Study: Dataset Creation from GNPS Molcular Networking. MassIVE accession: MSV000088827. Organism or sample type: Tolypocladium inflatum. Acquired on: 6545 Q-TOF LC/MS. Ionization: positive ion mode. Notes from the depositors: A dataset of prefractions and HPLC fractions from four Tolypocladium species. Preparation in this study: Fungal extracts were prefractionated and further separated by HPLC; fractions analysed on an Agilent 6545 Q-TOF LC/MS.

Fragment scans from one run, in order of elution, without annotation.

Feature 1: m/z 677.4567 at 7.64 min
89.0600:4 124.0818:4 151.1491:3 174.1289:100 175.1312:21 177.1142:2 264.0770:6 294.1930:2 329.6826:4 332.2178:3 347.2482:16 348.2505:8 415.2381:4 439.2005:5 467.0898:4 535.2893:2 545.3273:2 586.8947:2

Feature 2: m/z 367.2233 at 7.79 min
57.0338:55 159.0795:100 159.1296:3 161.1353:36 244.8710:18 301.1689:28 326.1705:40 335.1561:7

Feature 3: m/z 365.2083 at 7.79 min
86.0605:6 96.0876:3 103.9734:2 161.0948:9 163.1153:3 203.0574:7 237.1083:4 253.1902:7 263.1672:3 269.1863:3 281.1549:4 282.0772:1 285.1845:5 287.2003:8 291.1571:4 307.2724:4 321.2014:2 335.1561:2 335.2133:1 345.1796:3 349.0902:4 349.1482:4 350.1747:3 350.8394:5 365.2088:100

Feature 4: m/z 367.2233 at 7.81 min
89.0595:13 109.1034:2 145.0680:2 177.0178:2 234.1215:1 236.8520:1 245.1932:3 253.0856:3 253.1962:2 258.1848:3 269.1939:3 273.1539:1 284.9206:6 287.2004:1 288.0894:3 306.8212:2 331.1984:1 337.1365:3 350.1629:2 351.1233:2 351.1911:2 353.0481:3 353.1716:2 367.2252:100

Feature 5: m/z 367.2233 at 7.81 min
89.0625:41 123.0785:41 127.0747:39 141.1517:5 158.1023:89 199.1325:86 201.0924:69 215.0659:39 215.1067:48 229.1239:44 233.0856:50 242.1279:28 251.0930:21 284.8611:25 325.2177:15 346.1731:100

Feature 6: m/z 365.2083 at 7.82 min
59.0500:7 86.0600:12 126.0514:18 199.1453:19 220.0861:9 231.8513:6 245.1141:9 250.8784:7 252.8565:6 257.1879:3 257.2310:15 264.7989:8 267.1370:8 273.1836:8 285.1823:16 307.8587:5 319.1497:18 346.8156:12 348.2926:2 351.2009:13 365.2098:100

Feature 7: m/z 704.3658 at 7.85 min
100.1125:12 136.9843:16 185.1174:13 210.0643:12 211.0650:39 222.1287:8 264.1321:13 273.1312:18 277.2179:26 290.1625:13 293.1729:16 294.1385:27 311.2143:8 322.1577:21 363.0638:21 363.0923:12 376.1632:8 381.1204:21 382.1317:15 394.1306:42 422.1622:29 437.1878:43 450.1953:100 451.1980:56 499.1767:16 500.1735:40 505.3006:7 608.3369:12

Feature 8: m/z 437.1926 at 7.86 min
79.0527:24 81.0689:17 97.0620:28 130.0682:16 132.0789:30 135.0885:51 147.0449:12 152.0566:20 157.0897:22 158.0954:16 169.0470:35 174.1256:19 183.1745:40 187.1310:50 199.1333:14 200.9782:10 217.0384:27 221.0766:11 231.0948:12 258.1631:40 265.1783:69 300.1576:23 303.1180:86 304.1199:55 331.2074:49 355.2162:46 371.2484:24 437.1913:100

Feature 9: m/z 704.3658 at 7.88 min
58.0665:18 86.0961:17 231.2093:38 272.1834:100 299.1643:13 314.8817:4 437.1863:6 450.1251:35 451.1977:56 452.1937:13 499.1694:10 500.1691:27 542.1791:42 576.0854:14 593.4431:11 608.3354:12 658.2257:13 669.4609:21 688.3337:39 704.3557:17

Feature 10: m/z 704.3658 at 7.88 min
58.0667:36 83.0095:10 84.0450:28 159.1146:45 210.0591:10 276.0670:7 276.8891:27 279.1048:10 289.3469:3 292.1744:4 294.9249:12 324.1648:5 334.2090:24 337.1057:7 394.1254:14 438.1242:26 450.1952:100 451.1902:13 498.3075:26 576.9542:7 611.6844:5 627.0688:16 633.2789:16 694.3782:17

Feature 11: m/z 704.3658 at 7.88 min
70.0640:24 103.0390:43 107.0070:33 175.1128:68 180.0448:42 202.0923:92 257.1247:17 264.1323:95 279.1073:62 288.1254:30 294.1377:19 296.1388:23 307.1390:37 322.1612:47 337.1082:100 341.2068:47 359.1470:22 373.1433:29 378.7849:45 394.1257:26 408.1843:16 409.2238:13 421.1843:24 450.2873:41 559.3200:39 590.3265:53

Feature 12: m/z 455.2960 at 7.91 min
119.0854:75 130.0644:66 130.0869:3 180.0417:43 188.1164:39 200.9501:55 202.1277:30 224.1186:39 233.1162:43 250.9824:4 265.1975:36 292.8289:44 297.0714:58 319.1309:57 356.0696:100 368.2210:17

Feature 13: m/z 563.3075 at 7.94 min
73.0300:10 89.0591:22 90.0618:14 101.0602:7 132.0724:17 133.0878:10 141.0139:8 149.0974:8 221.9325:6 233.1178:3 269.0559:7 327.1985:13 336.9827:6 406.2320:6 472.9939:6 495.1536:4 496.3039:5 547.3330:9 549.1235:2 563.3098:100

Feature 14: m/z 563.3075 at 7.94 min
164.0889:60 198.1264:96 201.0368:100 281.1534:33 289.0874:5 304.9872:35 374.1920:40

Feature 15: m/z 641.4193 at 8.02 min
174.1268:81 237.0337:3 257.2480:29 305.1945:28 335.2077:78 347.2488:77 348.2582:27 357.2403:46 470.3151:55 508.1309:17 547.3301:100 548.3287:6 563.1636:23 564.3607:7 576.1063:17 634.4058:71

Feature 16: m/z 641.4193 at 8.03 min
89.0599:100 100.0743:15 133.0874:35 145.0929:5 174.1268:18 175.1311:69 240.0077:8 283.1158:9 335.2373:14 348.1108:4 348.2485:11 349.2561:18 377.1690:21 403.9876:60 404.0673:2 463.1356:37 521.1539:7 554.0536:15 573.2616:9 611.3484:20

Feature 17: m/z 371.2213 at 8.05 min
77.0578:18 89.0610:18 103.0387:19 133.0841:5 199.1130:12 244.0961:8 284.2539:7 291.1885:6 295.1116:5 301.1305:9 327.1929:7 329.1745:6 333.0445:5 353.1742:18 353.2109:100 354.2131:47 355.1544:10 355.7242:5 356.1915:21 357.2039:6 371.2197:79

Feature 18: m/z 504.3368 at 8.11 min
73.0636:1 158.9641:3 174.1275:14 194.9516:2 262.9194:2 323.2596:2 348.9167:2 359.1522:2 371.2479:3 411.2808:4 412.2783:1 437.1939:1 439.1543:2 445.1479:2 448.2772:1 453.6741:1 472.8127:1 487.1317:2 504.3375:100

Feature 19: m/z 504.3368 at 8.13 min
73.0291:1 86.0958:3 104.1062:22 131.1063:4 134.0976:2 158.9627:2 174.1259:7 184.0732:3 185.0775:3 221.1314:4 235.1488:2 281.2238:1 323.2582:1 369.2338:3 371.2462:1 411.2818:3 437.1902:4 461.1383:3 487.3265:1 487.9935:1 489.0966:2 489.3258:1 504.3363:100

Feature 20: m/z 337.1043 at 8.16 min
97.1012:9 108.0890:11 149.9849:17 157.0065:8 197.0618:12 199.1057:3 201.1544:6 231.0530:4 242.0246:4 246.8667:2 257.8414:18 275.1925:5 323.3488:12 329.1779:8 337.1046:100

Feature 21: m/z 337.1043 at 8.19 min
122.9493:11 162.1376:2 175.1455:2 209.1287:1 228.1365:5 233.8888:2 251.1644:4 251.2580:1 255.2397:1 262.8325:1 273.2206:7 282.1364:4 293.1895:3 296.1494:10 311.1971:4 319.1666:9 321.2068:3 324.1717:2 337.1045:100

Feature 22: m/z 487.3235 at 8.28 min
89.0608:11 91.0543:27 103.0399:100 119.0842:49 131.0690:13 151.0425:12 217.1059:19 217.1258:4 274.9665:3 297.0686:34 331.2176:6 355.1570:38 487.3240:6

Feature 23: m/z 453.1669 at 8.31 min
59.0567:4 89.0613:19 115.0753:14 123.1197:28 177.1173:14 197.1348:9 211.1144:26 228.1990:8 242.1169:27 251.1821:19 311.2031:24 317.0656:11 318.1799:20 318.8641:16 350.1852:12 366.3621:3 371.1265:9 392.9669:16 411.0759:6 435.3227:15 453.1730:100

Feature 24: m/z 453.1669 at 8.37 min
69.0708:70 89.0584:56 112.1094:12 119.0854:68 123.1158:100 136.9309:24 147.0420:100 147.0684:5 147.1195:48 239.0528:45 257.0650:65 269.0965:10 275.0287:17 279.0772:62 292.0954:35 293.0938:71 295.1151:7 299.1652:26 310.1527:41 334.0816:71 372.1346:12

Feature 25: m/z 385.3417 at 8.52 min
55.0180:21 56.9651:100 77.0380:9 86.0595:97 87.0631:21 146.0947:12 159.0885:4 184.1147:5 187.1118:9 208.1247:4 233.8172:9 235.8577:2 274.8271:9 294.1271:18

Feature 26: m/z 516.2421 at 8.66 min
73.0300:6 104.1056:6 133.0855:9 184.0728:24 192.9595:7 196.9830:3 222.0101:3 296.8130:3 319.1972:3 323.2591:3 337.2718:4 371.2144:6 375.1833:5 416.2834:7 451.1211:3 455.1866:100 455.7479:2 456.1904:39 457.1921:10 473.2050:15 477.2126:8 486.1512:4 498.2436:4 502.3309:4 503.3011:3 516.2463:9

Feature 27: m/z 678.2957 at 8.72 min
58.0667:4 104.1085:26 174.1288:8 231.2119:3 483.2509:19 484.2512:3 542.3226:100 543.3262:34 544.3298:12 565.8240:2 575.1838:2

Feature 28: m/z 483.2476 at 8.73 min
57.0708:5 71.0488:4 87.0441:5 133.0881:3 146.9834:25 147.1160:5 174.1271:3 176.9915:3 177.1135:1 188.1161:3 265.1562:1 270.2796:4 283.1811:1 303.2180:2 328.2050:4 337.2719:6 360.2572:1 383.1256:2 406.7907:3 437.2447:2 439.2246:1 440.2288:1 442.1212:1 442.8008:1 453.1651:1 467.3660:2 483.2492:100

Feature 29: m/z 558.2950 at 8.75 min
86.0957:2 104.1070:100 105.1090:12 117.0911:4 455.1904:6 488.2657:3 499.2171:24 500.2289:16 501.2231:7 558.2936:40

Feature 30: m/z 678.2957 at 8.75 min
103.0401:7 104.1069:22 174.1267:11 175.1270:14 304.3595:13 337.1784:3 349.2596:3 355.1914:6 397.2421:2 406.2927:4 483.2442:15 484.2492:15 485.3139:3 505.3283:3 542.3184:100 542.6553:3 543.3243:56 544.3307:5 545.3228:6 625.3452:5
